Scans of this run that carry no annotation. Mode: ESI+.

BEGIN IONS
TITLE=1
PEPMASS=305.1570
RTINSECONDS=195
124.9894 48
142.0051 43
145.0165 28
182.9144 13
187.8681 27
191.9384 26
212.0329 38
220.9172 53
221.9894 36
233.9153 41
240.8887 61
245.8941 41
274.9408 23
305.1529 100
END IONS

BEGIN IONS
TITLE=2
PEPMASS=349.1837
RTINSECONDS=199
139.0042 8
144.1024 14
150.9335 10
163.0639 15
180.1042 11
191.0158 20
198.9669 15
201.9285 11
212.9406 13
266.9016 11
266.9699 17
289.1558 8
295.9061 12
309.0909 15
349.1804 100
END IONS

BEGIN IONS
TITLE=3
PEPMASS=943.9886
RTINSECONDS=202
296.2896 28
314.9585 44
405.4969 28
424.4790 36
442.5042 27
451.9746 27
485.1783 32
489.8806 34
554.2583 22
565.4523 24
586.8734 31
591.7921 34
620.7827 30
623.2299 35
769.7817 39
802.7068 34
802.7519 17
807.0886 30
845.9380 19
901.9630 26
903.0333 19
943.9941 100
END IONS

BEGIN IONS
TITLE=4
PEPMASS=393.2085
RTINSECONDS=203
121.0293 16
159.0352 12
169.8946 13
179.9626 16
188.1437 2
198.8911 15
212.8945 12
220.9852 7
291.0711 19
294.0226 9
301.9003 7
305.1216 13
311.7173 4
313.1949 16
313.2195 6
353.2175 11
371.1438 4
393.2083 100
END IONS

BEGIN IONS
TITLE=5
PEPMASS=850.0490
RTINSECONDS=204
236.9692 20
252.9919 20
288.9222 29
320.9028 24
359.0298 43
388.9955 31
396.8583 25
427.8565 22
441.6798 31
489.8763 25
500.8710 21
509.7699 27
521.6206 24
544.9543 24
622.0976 24
655.9808 22
685.0099 22
689.9676 24
695.9562 27
807.6542 30
807.9905 100
808.0785 26
END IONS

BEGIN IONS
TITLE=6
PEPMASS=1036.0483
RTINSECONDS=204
116.0369 41
401.2916 4
432.9270 31
553.1671 9
563.1403 15
565.9446 26
713.6144 19
728.5845 15
778.6869 29
794.2090 30
806.8229 35
861.6694 26
914.8844 19
922.0745 19
943.9714 100
END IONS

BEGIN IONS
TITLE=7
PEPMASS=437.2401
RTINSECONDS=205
134.8332 15
199.1269 14
212.9584 19
215.0609 17
231.0263 17
242.0454 13
258.8568 10
277.1364 12
284.7895 6
291.1628 14
296.8690 14
301.2885 11
301.8450 11
322.2163 18
349.1670 11
389.6671 4
427.9019 21
435.4154 7
435.4901 3
437.2363 100
END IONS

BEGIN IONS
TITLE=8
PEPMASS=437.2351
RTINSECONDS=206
108.0224 19
135.0251 18
135.1200 16
164.9195 16
241.0680 17
247.9458 10
255.0635 12
258.9050 11
259.9404 14
260.9683 12
264.0447 10
271.8605 9
276.7325 11
279.1980 11
309.8718 11
309.9699 19
316.8903 16
331.1992 19
356.1264 13
397.1996 9
419.1856 11
437.2350 100
END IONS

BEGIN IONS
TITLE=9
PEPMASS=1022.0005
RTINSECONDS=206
366.9268 49
474.9222 35
528.4938 21
566.4612 27
605.3831 28
654.0964 22
674.8797 28
677.8820 31
682.4030 29
693.4805 28
707.9265 24
756.9092 27
767.7790 24
776.9111 27
810.7800 27
814.2123 32
923.0059 35
943.5815 43
943.9995 100
944.1074 31
987.3197 31
1001.9639 33
END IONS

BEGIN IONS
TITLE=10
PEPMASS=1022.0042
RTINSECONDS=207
171.1057 26
175.0333 24
189.0540 24
439.0278 22
454.8780 38
647.7692 19
655.8536 26
662.9578 29
666.8788 30
669.9508 37
689.7953 21
741.2753 34
770.7764 30
779.2816 27
781.0772 21
782.8304 21
834.2797 29
838.5392 38
838.9312 22
867.5982 29
943.9906 100
945.0211 44
END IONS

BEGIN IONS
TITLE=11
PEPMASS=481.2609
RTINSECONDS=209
133.9886 33
201.0920 31
209.0524 21
231.0352 22
231.9740 34
237.9935 26
254.9106 25
259.9620 29
274.9937 27
283.0052 33
300.8912 33
310.8603 25
311.8823 22
312.9271 9
342.1877 9
344.9435 10
380.6595 27
398.9942 22
458.8169 27
479.1776 5
481.2634 100
END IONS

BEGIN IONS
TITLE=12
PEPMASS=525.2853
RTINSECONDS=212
201.0245 28
215.0490 25
269.1435 14
282.8783 26
300.9398 34
332.9656 17
347.9297 31
354.4120 13
399.3684 25
433.0556 17
434.9256 10
479.3916 4
482.7092 31
487.9226 23
518.6160 34
523.2541 30
525.2847 100
END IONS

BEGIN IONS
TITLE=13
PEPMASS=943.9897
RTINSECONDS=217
107.9521 81
339.9752 66
363.8299 79
365.8942 57
383.1140 52
413.8359 76
416.8376 100
418.9574 67
431.0532 90
432.1923 53
433.1881 71
456.9136 48
499.4958 90
545.9401 45
612.6967 71
680.6415 62
698.7631 55
711.3356 66
740.0187 60
755.5298 52
774.6326 64
786.0134 66
END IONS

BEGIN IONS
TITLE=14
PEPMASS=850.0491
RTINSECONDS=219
267.0967 28
271.0897 25
275.8986 33
309.1258 34
359.9299 39
381.8878 35
424.8400 43
451.9578 27
463.7930 28
469.1491 26
503.9359 31
507.9247 28
543.9698 34
563.9861 33
564.9697 35
636.1505 35
671.5847 49
676.0330 28
782.8135 34
808.0000 100
808.1069 39
808.9841 30
END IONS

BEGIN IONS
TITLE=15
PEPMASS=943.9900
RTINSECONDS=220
145.0476 41
230.7450 26
263.1300 27
406.9049 40
426.9841 29
432.1913 100
433.1962 30
451.4966 32
480.4857 34
512.1498 25
555.7634 27
617.8455 33
645.7442 28
704.3983 35
726.1582 29
742.9611 39
774.7208 26
777.1265 47
788.0119 27
803.0396 35
859.9991 50
943.9811 97
END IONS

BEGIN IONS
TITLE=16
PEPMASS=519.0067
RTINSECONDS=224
150.9678 44
182.1131 31
184.0441 56
188.9911 32
199.9934 31
200.9455 37
213.1909 48
229.9235 38
271.0243 40
303.9790 34
308.0736 57
329.1162 39
337.9379 37
363.1469 38
370.9715 44
392.0006 29
395.4720 69
415.0678 45
428.8289 36
432.0870 49
432.1925 100
433.1878 68
END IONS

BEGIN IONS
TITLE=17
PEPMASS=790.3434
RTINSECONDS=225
188.1247 7
246.0096 8
250.7650 7
260.9200 6
262.0335 7
328.2284 6
404.2195 8
413.1801 5
424.4996 9
432.1895 100
432.3558 6
432.6910 6
433.1902 34
434.1962 13
509.1366 6
571.1033 6
616.5650 8
709.0016 6
716.3873 6
718.4664 8
749.2896 6
765.7065 6
END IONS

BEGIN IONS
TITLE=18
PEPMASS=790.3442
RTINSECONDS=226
129.1353 7
167.0117 6
203.0159 7
223.0224 6
248.9025 6
260.2612 8
260.8909 6
273.1252 6
294.0669 9
323.9835 6
329.2928 6
362.3051 7
369.1678 7
432.0577 6
432.1918 100
433.2004 29
434.1952 13
459.0941 6
561.2242 9
574.4612 7
631.8754 7
716.6108 7
END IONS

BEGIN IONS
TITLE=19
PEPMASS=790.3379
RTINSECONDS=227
131.0491 9
271.9917 6
286.0706 8
317.0142 6
322.0627 6
337.8828 6
338.9117 5
381.1841 7
382.1329 6
382.7479 5
388.9092 8
396.3352 6
405.1645 8
432.1907 100
432.2491 11
433.1911 34
434.2066 12
437.8734 7
448.1451 6
498.4553 9
506.2038 5
540.4755 6
END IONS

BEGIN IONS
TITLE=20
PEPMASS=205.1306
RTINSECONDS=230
148.0780 100
157.0835 26
160.0735 39
173.1215 29
174.0970 34
180.9251 36
190.9992 34
191.1145 39
END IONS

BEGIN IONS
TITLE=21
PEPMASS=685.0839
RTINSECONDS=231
121.0692 97
122.0650 34
225.0841 56
234.0897 100
245.0427 35
301.0976 49
305.0161 57
319.0970 48
328.0980 44
329.1015 33
334.9731 48
345.3799 32
346.1058 33
364.1334 58
381.1490 47
418.2404 42
422.1816 54
432.1826 68
434.1951 39
452.1608 47
475.1735 51
512.9428 35
END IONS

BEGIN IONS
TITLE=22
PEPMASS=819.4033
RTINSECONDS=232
111.8581 23
121.0650 100
122.0658 19
191.1180 41
245.1264 17
245.1956 18
273.0662 18
273.1236 94
274.1288 32
287.0141 17
346.0945 24
352.1151 27
393.1834 38
394.1802 33
410.2061 98
411.2120 18
412.2221 22
432.1812 45
434.2120 17
456.6542 23
547.9277 18
672.2144 21
END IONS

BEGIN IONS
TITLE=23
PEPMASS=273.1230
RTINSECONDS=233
121.0648 67
127.0812 67
137.9176 88
145.0525 62
146.9235 58
166.0435 77
173.0640 82
190.0625 88
210.0726 82
215.9285 70
229.0672 44
230.2254 47
245.1299 56
265.0515 100
END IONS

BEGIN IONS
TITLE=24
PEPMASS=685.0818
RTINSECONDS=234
120.9878 41
121.0666 37
158.9676 48
228.7932 40
301.0800 49
310.8782 36
328.0914 44
332.8894 39
342.1366 36
370.9217 39
375.1040 40
381.1346 100
410.9219 42
416.0781 49
429.0886 49
431.1071 42
432.1970 63
433.1344 51
439.2699 41
449.2415 40
482.0842 49
525.2730 49
END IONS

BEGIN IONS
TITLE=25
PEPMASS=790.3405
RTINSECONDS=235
156.2018 4
211.1731 4
236.0174 4
274.0538 5
308.9160 4
327.1260 3
374.9960 4
381.1459 10
382.1447 3
416.8782 4
418.4646 4
426.9556 6
430.9541 4
432.1912 100
433.1908 26
433.2512 4
434.1970 7
435.2014 4
549.7135 4
608.7815 4
755.7871 4
787.3477 4
END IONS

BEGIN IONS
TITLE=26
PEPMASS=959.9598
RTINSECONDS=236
227.2872 30
284.1315 33
381.1397 100
382.1435 41
417.7766 32
432.1737 32
442.4875 45
480.4902 55
657.1437 29
657.9399 34
662.8705 37
713.0351 31
714.7368 34
745.0623 41
789.9968 28
809.9419 35
829.7155 36
910.2970 32
927.5886 30
939.0197 33
952.0125 47
957.9786 32
END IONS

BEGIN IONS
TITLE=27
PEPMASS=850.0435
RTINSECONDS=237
197.0233 45
234.9666 50
258.9529 56
360.1603 35
360.8141 33
369.2024 33
381.1427 65
382.1448 51
420.9721 42
431.1606 44
432.1819 39
456.1012 37
493.0311 46
494.1808 49
561.9414 33
563.9720 35
587.7079 33
675.9946 67
766.6761 46
808.0020 100
809.0011 36
809.2049 39
END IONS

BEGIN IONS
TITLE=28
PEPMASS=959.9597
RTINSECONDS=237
245.9409 26
309.1049 27
349.1930 31
362.3734 46
373.0328 37
381.1391 100
382.1407 26
383.1451 33
388.9204 30
424.9057 29
428.0912 33
439.4574 27
466.1277 30
471.0739 26
471.7999 50
498.5042 31
507.9875 50
579.7975 24
588.0946 27
652.9565 27
671.4713 34
707.0157 31
END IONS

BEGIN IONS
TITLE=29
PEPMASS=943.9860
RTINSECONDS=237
292.8498 25
381.1392 100
382.1450 41
384.1509 45
399.1256 30
436.5250 32
462.8805 33
464.6936 26
472.4875 32
519.6906 27
525.0493 27
582.7343 25
658.3842 31
673.7579 26
755.2402 43
783.8664 33
786.8448 28
793.6540 26
818.7503 30
836.6382 26
878.0646 28
943.9946 56
END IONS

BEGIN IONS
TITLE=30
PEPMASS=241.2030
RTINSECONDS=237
101.9458 43
110.0011 41
123.1162 46
142.0241 61
143.0506 46
151.9990 43
153.0486 55
154.0129 41
158.9449 44
165.0422 100
167.0467 49
168.0370 46
168.0577 47
168.0912 48
174.0236 42
174.0551 46
175.0771 47
176.0274 44
194.0607 50
198.0443 45
199.0652 46
213.0194 48
END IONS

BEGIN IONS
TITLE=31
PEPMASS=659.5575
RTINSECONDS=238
113.0548 52
133.0880 57
173.0665 50
199.0511 49
200.0380 42
217.0647 73
287.0193 56
300.0771 43
381.1404 100
382.1404 83
396.6998 52
399.1336 53
406.1145 60
410.9217 44
415.1122 60
435.0832 44
438.1399 48
444.8017 49
448.9881 49
524.0008 43
531.0728 42
581.0731 44
END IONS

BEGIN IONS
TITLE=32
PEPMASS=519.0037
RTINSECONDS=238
129.1059 40
165.0831 38
208.0580 53
250.9163 35
287.0140 35
290.0483 41
314.1361 46
324.9337 40
328.9175 37
378.1204 50
381.1385 41
382.1475 100
397.0995 40
402.0655 38
415.1075 47
421.0906 38
423.9503 53
431.1027 48
441.0862 41
456.3138 42
478.4288 45
516.2796 39
END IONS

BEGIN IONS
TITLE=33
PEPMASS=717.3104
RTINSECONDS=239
111.8855 8
124.0811 11
128.0926 8
190.9719 8
203.0702 14
231.0708 11
272.0924 21
286.1428 15
309.9210 9
314.1387 20
316.1483 8
342.1356 24
343.1428 10
359.1602 100
360.1660 40
381.1429 22
382.1482 17
397.9856 8
433.7312 9
451.9793 10
462.9922 9
537.0803 9
END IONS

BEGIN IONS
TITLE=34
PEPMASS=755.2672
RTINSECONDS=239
251.0552 18
274.9211 15
302.1046 18
354.1462 14
363.1053 18
381.1356 100
381.2543 21
382.1282 15
394.1869 22
395.1872 15
395.2628 16
397.1109 25
399.1219 18
399.2230 25
400.0808 23
421.7733 24
567.0442 16
577.7438 19
579.0602 14
598.5419 14
608.1042 19
628.2092 23
END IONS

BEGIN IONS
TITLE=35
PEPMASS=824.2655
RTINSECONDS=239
220.9469 14
230.9630 11
233.9246 13
293.2520 18
326.8958 18
342.1403 14
362.0934 15
381.1440 100
382.1432 51
383.1367 11
403.1122 13
417.1711 11
428.8908 14
432.1891 13
465.1575 17
466.1227 15
473.9730 14
606.1279 13
670.7757 11
678.6235 13
698.9213 15
723.7153 14
END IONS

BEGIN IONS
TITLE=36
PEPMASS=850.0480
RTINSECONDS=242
174.0237 28
245.9379 32
338.1684 37
362.9156 24
372.9369 22
408.9071 23
451.9623 35
472.0206 25
475.7381 25
490.8330 28
521.8755 21
522.3394 24
543.9516 23
563.9818 23
614.6917 25
650.9037 23
687.7225 26
807.9938 76
808.0005 100
808.0534 44
808.9756 25
809.9986 26
END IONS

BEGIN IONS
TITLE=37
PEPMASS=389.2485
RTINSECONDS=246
127.8877 40
199.1158 33
254.8601 42
282.8816 26
371.2399 11
386.4639 21
389.2513 100
END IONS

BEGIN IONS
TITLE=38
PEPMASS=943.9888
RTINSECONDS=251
102.0685 68
120.0766 69
209.1303 51
228.2907 40
264.9349 42
386.9650 56
395.4800 59
451.4758 38
472.9075 47
482.0099 100
538.7974 46
549.1864 74
554.7837 47
663.7885 40
669.7553 57
700.8958 42
706.6827 49
723.7259 52
732.6414 42
785.1266 59
835.8674 40
901.9877 44
END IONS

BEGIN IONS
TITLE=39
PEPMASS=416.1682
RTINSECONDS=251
101.9700 22
106.1379 14
127.0383 12
137.0168 14
137.9807 16
149.0195 20
165.0180 23
166.0230 15
172.8913 14
222.9870 14
223.0261 100
223.1564 11
224.0247 18
225.0246 14
226.9095 18
241.0322 16
247.0222 12
258.9947 17
261.0777 14
279.0861 58
280.0851 18
371.2542 16
END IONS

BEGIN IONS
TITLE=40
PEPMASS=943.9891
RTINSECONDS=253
100.1373 30
217.0912 35
253.0997 35
327.1514 32
352.8813 41
396.0027 48
440.1381 36
442.7894 32
480.0195 36
487.8524 31
487.9579 38
498.4956 45
498.9979 37
582.7587 32
616.7879 34
725.2046 31
733.6924 41
750.3365 36
766.6932 40
837.9232 37
902.0536 34
943.9935 100
END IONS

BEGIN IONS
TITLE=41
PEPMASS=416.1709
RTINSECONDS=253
107.9770 50
127.0394 37
129.0405 26
182.9495 35
184.0981 26
186.9310 30
203.0559 30
205.9105 26
223.0246 100
224.0215 34
241.0341 26
249.0566 26
279.0883 27
280.0801 29
281.1070 43
310.9625 26
312.9592 31
336.3738 42
350.8652 30
356.2468 40
391.1539 52
397.8664 23
END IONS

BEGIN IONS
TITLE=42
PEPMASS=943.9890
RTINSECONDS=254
133.9818 94
207.0630 67
274.1362 92
320.1547 79
349.8517 100
431.1649 60
437.1117 77
465.9947 75
471.4500 83
491.8521 65
497.9579 52
604.9277 94
613.7466 75
627.8348 65
642.6329 65
699.3737 83
716.8351 60
722.7462 85
786.7000 54
872.0302 56
891.9257 81
941.4796 81
END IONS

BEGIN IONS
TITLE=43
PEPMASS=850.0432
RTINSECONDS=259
107.9666 23
175.0359 30
233.1154 24
239.0603 25
284.1248 27
340.9409 32
383.8467 20
417.8661 21
446.8777 29
469.8694 30
491.1458 20
499.7759 17
508.2791 17
510.7906 18
512.9745 18
655.9644 24
657.9195 19
675.9904 18
777.6765 20
808.0034 100
809.0182 26
810.0280 25
END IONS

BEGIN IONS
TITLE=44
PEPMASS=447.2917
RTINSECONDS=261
181.0377 9
183.0194 4
202.1068 19
245.8568 13
313.2197 12
331.2101 16
405.1446 16
445.2805 12
447.2958 100
END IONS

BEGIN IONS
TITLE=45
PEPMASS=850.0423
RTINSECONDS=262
133.9887 28
145.9576 28
242.9971 26
288.0604 35
299.9290 34
415.0273 31
420.2702 26
440.9317 29
468.0378 22
482.0011 31
509.2715 22
514.8472 26
532.7071 28
543.9702 23
595.7645 35
680.9896 23
689.6282 26
715.9934 42
767.6743 23
807.9991 100
810.0264 29
846.7899 29
END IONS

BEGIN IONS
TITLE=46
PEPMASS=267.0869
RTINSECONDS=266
123.0390 45
132.1543 35
146.0226 28
153.0178 100
157.0737 37
160.0208 12
160.1468 24
160.1644 9
162.9395 34
173.0588 43
182.0836 4
189.0541 33
190.0666 38
192.0709 20
192.9878 16
211.0215 69
212.0243 10
265.0840 45
END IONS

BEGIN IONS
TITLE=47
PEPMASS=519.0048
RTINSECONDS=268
107.9646 80
136.9167 56
153.9785 66
161.0195 100
168.8225 70
177.1089 76
181.9253 10
225.0336 92
236.1583 64
249.1227 68
261.1132 74
261.9984 54
290.9696 78
320.9674 60
330.3959 84
377.0341 62
378.3609 88
385.1663 74
391.2013 78
399.8302 74
504.3253 64
509.9189 50
END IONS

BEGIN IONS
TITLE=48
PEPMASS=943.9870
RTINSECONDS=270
107.9667 29
131.0036 30
132.9839 22
201.1149 27
229.0613 28
266.1801 23
291.8869 25
339.3591 34
384.9670 24
385.2599 27
393.1641 21
438.8572 23
458.7920 25
592.7857 21
623.7873 32
643.7336 21
737.6496 40
788.5214 25
829.9858 24
835.4535 23
847.8331 29
943.9927 100
END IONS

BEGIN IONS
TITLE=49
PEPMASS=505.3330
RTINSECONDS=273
183.0974 10
201.1176 9
230.1860 11
262.1108 9
270.0257 12
288.1447 7
289.1659 6
312.1953 8
350.8947 10
351.6632 5
387.7090 8
389.1761 11
436.9450 8
476.2936 8
502.9132 9
505.3322 100
END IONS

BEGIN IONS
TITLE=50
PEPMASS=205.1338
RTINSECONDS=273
101.9498 100
152.0604 72
END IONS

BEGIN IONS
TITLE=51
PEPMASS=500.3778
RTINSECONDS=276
132.0536 74
179.0428 100
191.9826 34
214.9965 74
220.9377 69
277.9490 64
279.0584 59
293.0538 53
309.8964 71
312.8289 62
342.2728 78
344.1828 74
345.0437 81
377.8459 43
380.7881 38
386.9376 60
401.1245 36
409.2412 41
422.1125 66
432.0995 45
476.1462 38
477.1631 53
END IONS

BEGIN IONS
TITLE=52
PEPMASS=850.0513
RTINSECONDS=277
216.9445 25
301.2196 32
356.1790 36
388.9486 29
391.9375 30
425.1812 34
445.8056 33
446.1525 50
447.1507 24
448.1115 27
584.0036 27
655.5989 24
675.9867 28
687.8784 27
700.6691 27
706.6667 30
726.6361 29
740.1487 31
751.6889 36
807.9906 100
808.5034 26
809.0096 27
END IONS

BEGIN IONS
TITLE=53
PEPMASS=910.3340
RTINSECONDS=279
106.0498 10
171.8538 10
250.8376 10
356.1903 10
380.1707 15
405.0645 11
414.4314 14
421.9448 10
424.1722 81
425.1746 15
426.1847 11
440.6517 16
445.7636 10
446.1573 100
447.1584 31
486.1525 12
517.0444 10
526.1628 10
648.7119 13
803.6663 14
863.3040 14
897.3073 11
END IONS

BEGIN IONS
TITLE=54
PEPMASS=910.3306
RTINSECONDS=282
144.0712 11
217.2640 10
251.0769 11
325.1381 13
356.1862 13
361.3055 9
370.1053 8
407.7765 10
424.1737 100
425.1730 20
426.1849 13
446.1541 89
447.1603 35
448.1553 10
448.1954 10
509.0689 8
517.6143 11
646.2297 11
669.7133 10
863.2823 8
864.2709 9
900.4989 9
END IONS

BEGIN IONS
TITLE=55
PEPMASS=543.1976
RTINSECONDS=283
140.1048 4
206.0912 3
217.0844 4
262.1067 4
283.0942 100
284.1004 22
356.1864 13
383.1934 4
476.1564 4
END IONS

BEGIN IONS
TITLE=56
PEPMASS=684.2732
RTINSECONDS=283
257.0506 19
274.8944 18
283.0935 100
284.0959 26
298.9438 17
321.7090 21
323.9405 25
358.0895 21
394.4156 19
424.1649 21
425.1542 16
425.2461 23
432.9558 18
438.8316 19
475.7332 16
484.8451 16
489.8277 18
493.0928 21
512.1542 18
524.2421 20
571.0602 16
580.0609 17
END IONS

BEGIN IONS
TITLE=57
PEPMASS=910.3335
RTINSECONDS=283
161.1683 28
283.0900 44
295.1806 30
382.8528 25
389.9734 29
421.8668 28
432.0121 25
446.1466 100
447.1679 29
448.1600 28
464.9294 26
480.9918 37
493.7294 25
517.5917 27
579.2079 26
596.2693 28
606.7790 27
622.9863 25
657.1588 26
721.7186 30
745.4586 39
798.0107 29
END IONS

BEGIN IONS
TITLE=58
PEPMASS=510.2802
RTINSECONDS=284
100.1332 5
135.0019 8
139.0018 6
148.0836 7
169.0136 8
212.0472 7
225.1348 6
243.9009 6
250.1782 40
251.1797 6
283.0949 100
283.1927 4
283.8429 6
284.1008 21
285.1009 9
286.7677 6
311.1095 5
336.0777 6
338.8162 6
417.0322 10
425.4800 8
446.1528 7
END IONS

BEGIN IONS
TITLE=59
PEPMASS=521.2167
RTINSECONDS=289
112.1403 13
131.0468 11
154.9703 12
155.1289 11
159.8798 11
172.9016 12
173.0928 12
175.0359 11
177.0588 17
187.0779 11
187.1323 13
189.0542 100
190.0568 17
191.0681 11
223.1355 12
243.0971 22
261.1176 29
262.1109 11
264.1647 11
283.0912 31
315.0717 10
341.9377 12
END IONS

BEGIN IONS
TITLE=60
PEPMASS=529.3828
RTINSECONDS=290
95.0840 46
107.9624 37
121.1016 51
123.1129 49
140.1413 100
156.1445 63
197.2160 37
199.1550 45
212.1694 45
254.2439 47
268.1919 41
269.1858 38
280.2364 37
283.0952 71
284.0972 37
342.2646 72
343.2630 56
364.9543 60
466.1105 43
482.3927 83
483.4220 44
484.3721 38
END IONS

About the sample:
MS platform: maXis
Sample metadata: run type: standard; material: natural product library compound MLS001075552; method: Bruker maXis qTOF, positive ESI, C18 reversed phase LC-MS/MS
Title: NIH Natural Products Library
